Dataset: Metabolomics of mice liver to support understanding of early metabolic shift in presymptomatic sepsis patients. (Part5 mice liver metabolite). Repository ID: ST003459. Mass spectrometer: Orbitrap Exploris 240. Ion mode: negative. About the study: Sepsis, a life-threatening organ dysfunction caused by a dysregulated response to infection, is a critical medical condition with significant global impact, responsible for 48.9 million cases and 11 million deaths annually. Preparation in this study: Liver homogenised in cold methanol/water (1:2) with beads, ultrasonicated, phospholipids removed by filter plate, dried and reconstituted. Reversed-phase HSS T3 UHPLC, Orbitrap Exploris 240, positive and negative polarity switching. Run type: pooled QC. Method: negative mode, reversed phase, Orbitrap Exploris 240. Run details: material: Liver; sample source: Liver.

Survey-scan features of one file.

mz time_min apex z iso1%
200.859 12.77 4.3e4 - -
197.902 12.78 5.1e4 - -
624.755 12.78 4.1e4 - -
541.823 12.78 3.6e4 - -
688.752 12.79 6.0e4 - -
274.859 12.79 4.0e4 - -
204.974 12.79 3.6e4 - -
102.934 12.81 6.5e4 - -
209.919 12.84 3.8e4 - -
84.991 12.84 3.5e4 - -
624.707 12.86 3.7e4 - -
191.932 12.87 4.6e4 - -
468.816 12.87 3.7e4 - -
223.900 12.89 9.8e4 - -
219.951 12.90 8.9e4 - -
147.939 12.90 4.3e4 - -
134.895 12.93 8.7e4 - -
241.914 12.93 5.6e4 - -
346.864 12.93 3.7e4 - -
285.853 12.93 3.5e4 - -
200.859 12.94 4.9e4 - -
248.922 12.95 3.8e4 - -
678.797 12.98 3.9e4 - -
503.156 12.99 4.6e4 - -
464.164 13.00 1.7e5 1 32
474.192 13.00 8.2e4 1 34
477.141 13.00 7.4e4 - -
766.053 13.00 5.5e4 - -
487.170 13.00 4.8e4 - -
454.135 13.01 1.9e5 1 31
102.934 13.01 6.8e4 - -
756.024 13.01 4.4e4 - -
182.902 13.01 4.2e4 - -
429.266 13.01 3.7e4 - -
231.871 13.01 3.6e4 - -
276.896 13.02 3.6e4 - -
536.166 13.04 4.0e4 - -
346.863 13.06 4.3e4 - -
204.897 13.06 3.5e4 - -
223.901 13.07 1.2e5 - -
178.904 13.07 4.5e4 - -
175.961 13.07 4.0e4 - -
102.934 13.08 7.9e4 - -
462.878 13.09 9.6e4 - -
327.906 13.09 3.8e4 - -
515.823 13.11 8.2e4 - -
147.942 13.11 3.5e4 - -
594.838 13.12 3.5e4 - -
486.786 13.13 4.4e4 - -
164.896 13.14 4.1e4 - -
302.874 13.14 3.7e4 - -
219.950 13.16 1.0e5 - -
747.692 13.17 4.4e4 - -
333.864 13.18 4.0e4 - -
175.961 13.19 4.3e4 - -
102.934 13.20 7.0e4 - -
673.742 13.21 4.0e4 - -
266.896 13.21 3.5e4 - -
489.825 13.22 4.8e4 - -
672.780 13.22 4.2e4 - -
102.933 13.25 5.5e4 - -
83.931 13.27 5.3e4 - -
241.914 13.27 4.9e4 - -
171.947 13.27 4.8e4 - -
284.878 13.27 3.8e4 - -
191.843 13.31 3.6e4 - -
175.961 13.32 5.4e4 - -
238.858 13.32 4.0e4 - -
223.901 13.33 9.0e4 - -
463.890 13.33 3.8e4 - -
256.867 13.38 3.8e4 - -
219.951 13.41 9.0e4 - -
102.934 13.41 7.0e4 - -
223.901 13.42 9.9e4 - -
212.921 13.43 5.1e4 - -
515.823 13.43 4.2e4 - -
544.818 13.43 3.8e4 - -
83.931 13.43 3.5e4 - -
102.934 13.45 7.9e4 - -
270.971 13.47 5.3e4 - -
172.830 13.47 4.1e4 - -
617.768 13.47 4.0e4 - -
538.801 13.47 3.6e4 - -
219.950 13.48 7.6e4 - -
372.901 13.48 4.4e4 - -
535.807 13.48 3.7e4 - -
468.816 13.50 4.0e4 - -
223.901 13.51 1.0e5 - -
507.876 13.52 3.5e4 - -
624.755 13.53 3.6e4 - -
136.872 13.54 3.6e4 - -
199.887 13.56 4.1e4 - -
474.192 13.57 4.1e4 - -
306.908 13.58 3.7e4 - -
223.901 13.59 9.2e4 - -
171.947 13.59 3.7e4 - -
200.859 13.61 7.6e4 - -
165.894 13.61 3.6e4 - -
191.932 13.62 4.5e4 - -
496.790 13.62 4.1e4 - -
219.950 13.63 9.1e4 - -
256.868 13.64 4.6e4 - -
320.834 13.64 4.2e4 - -
314.848 13.64 3.5e4 - -
556.720 13.65 3.7e4 - -
517.779 13.66 3.7e4 - -
159.887 13.67 4.2e4 - -
264.889 13.67 3.9e4 - -
673.742 13.67 3.8e4 - -
102.933 13.70 6.7e4 - -
175.961 13.72 4.8e4 - -
204.974 13.72 4.1e4 - -
515.824 13.73 1.0e5 - -
579.811 13.73 4.6e4 - -
406.862 13.73 4.5e4 - -
544.819 13.73 4.0e4 - -
308.864 13.73 3.8e4 - -
202.929 13.73 3.8e4 - -
583.810 13.73 3.8e4 - -
102.934 13.75 6.9e4 - -
365.884 13.75 3.8e4 - -
219.950 13.76 8.3e4 - -
284.878 13.77 3.7e4 - -
624.707 13.78 3.8e4 - -
271.874 13.78 3.7e4 - -
672.780 13.78 3.5e4 - -
325.907 13.79 3.8e4 - -
223.951 13.79 3.5e4 - -
102.934 13.84 7.1e4 - -
191.932 13.85 5.0e4 - -
347.841 13.85 3.5e4 - -
274.960 13.86 4.7e4 - -
223.902 13.87 1.1e5 - -
544.818 13.87 4.2e4 - -
474.192 13.91 4.0e4 - -
158.893 13.91 3.6e4 - -
175.961 13.92 5.9e4 - -
83.931 13.92 5.6e4 - -
182.902 13.92 3.7e4 - -
189.889 13.94 4.4e4 - -
610.810 13.94 4.2e4 - -
690.750 13.94 3.8e4 - -
464.164 13.96 3.6e4 - -
164.895 13.98 4.3e4 - -
231.871 13.98 4.0e4 - -
193.997 13.98 3.7e4 - -
538.801 14.00 3.5e4 - -
223.901 14.01 1.0e5 - -
289.895 14.01 4.5e4 - -
744.785 14.01 4.2e4 - -
154.974 14.04 4.5e4 - -
519.778 14.04 3.7e4 - -
535.807 14.04 3.6e4 - -
251.938 14.06 4.1e4 - -
483.792 14.06 4.0e4 - -
598.854 14.09 5.3e4 - -
793.691 14.09 4.2e4 - -
105.017 14.09 3.7e4 - -
544.818 14.09 3.6e4 - -
410.812 14.10 4.7e4 - -
515.823 14.11 1.7e5 - -
200.859 14.11 1.2e5 - -
527.807 14.11 8.2e4 - -
496.790 14.11 4.8e4 - -
89.941 14.11 4.6e4 - -
203.074 14.11 4.5e4 - -
124.891 14.12 4.1e4 - -
305.870 14.12 3.6e4 - -
102.934 14.13 8.1e4 - -
302.874 14.13 4.2e4 - -
466.796 14.13 3.6e4 - -
159.887 14.13 3.5e4 - -
657.749 14.14 4.5e4 - -
178.904 14.14 3.7e4 - -
325.906 14.14 3.6e4 - -
147.939 14.17 3.9e4 - -
256.867 14.17 3.7e4 - -
672.780 14.18 3.9e4 - -
462.878 14.19 7.9e4 - -
426.829 14.19 4.1e4 - -
199.887 14.20 4.6e4 - -
515.823 14.23 1.4e5 - -
500.785 14.23 9.7e4 - -
527.808 14.23 9.6e4 - -
338.874 14.23 9.0e4 - -
102.934 14.23 6.8e4 - -
350.858 14.23 4.0e4 - -
251.938 14.23 3.9e4 - -
550.799 14.23 3.9e4 - -
132.923 14.23 3.5e4 - -
216.870 14.24 4.4e4 - -
597.790 14.24 4.2e4 - -
262.858 14.24 4.1e4 - -
230.905 14.24 3.8e4 - -
206.855 14.25 4.4e4 - -
238.858 14.26 3.7e4 - -
157.863 14.26 3.7e4 - -
327.906 14.26 3.6e4 - -
212.911 14.28 1.4e5 - -
223.902 14.28 1.1e5 - -
